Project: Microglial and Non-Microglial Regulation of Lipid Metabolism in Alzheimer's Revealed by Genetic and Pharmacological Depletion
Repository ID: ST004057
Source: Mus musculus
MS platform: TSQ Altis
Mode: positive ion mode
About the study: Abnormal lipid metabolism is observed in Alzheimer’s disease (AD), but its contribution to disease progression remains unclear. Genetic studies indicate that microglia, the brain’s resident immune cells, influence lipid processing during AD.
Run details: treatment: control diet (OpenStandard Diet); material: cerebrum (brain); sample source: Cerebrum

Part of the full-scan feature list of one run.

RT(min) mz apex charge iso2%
0.70 907.8 2.7e4 - -
0.70 962.0 2.6e4 - -
0.70 656.3 2.4e4 - -
0.70 612.0 2.3e4 - -
0.70 948.5 2.3e4 - -
0.70 893.0 2.2e4 - -
0.70 966.3 2.2e4 - -
0.70 837.8 2.0e4 - -
0.70 976.9 1.9e4 - -
0.70 934.0 1.9e4 - -
0.70 515.8 1.7e4 - -
0.72 710.2 5.6e4 - -
0.72 779.2 5.5e4 - -
0.72 711.1 5.2e4 - -
0.72 809.1 5.2e4 - -
0.72 838.4 5.0e4 - -
0.72 725.5 4.7e4 - -
0.72 824.7 4.6e4 - -
0.72 638.7 4.1e4 - -
0.72 867.9 4.0e4 - -
0.72 548.5 3.3e4 - -
0.72 592.5 3.3e4 - -
0.72 980.9 3.2e4 1 -
0.72 935.8 3.0e4 - -
0.72 964.6 2.9e4 - -
0.72 953.4 2.1e4 - -
0.72 668.0 1.7e4 - -
0.72 534.6 1.4e4 - -
0.73 700.5 5.1e4 - -
0.73 904.8 5.0e4 - -
0.73 843.4 4.8e4 - -
0.73 869.8 3.8e4 - -
0.73 623.5 3.5e4 - -
0.73 614.3 3.4e4 - -
0.73 711.8 3.3e4 1 -
0.73 537.3 3.0e4 - -
0.73 510.9 2.7e4 - -
0.73 886.2 2.7e4 - -
0.73 992.9 2.3e4 1 -
0.73 889.5 2.2e4 - -
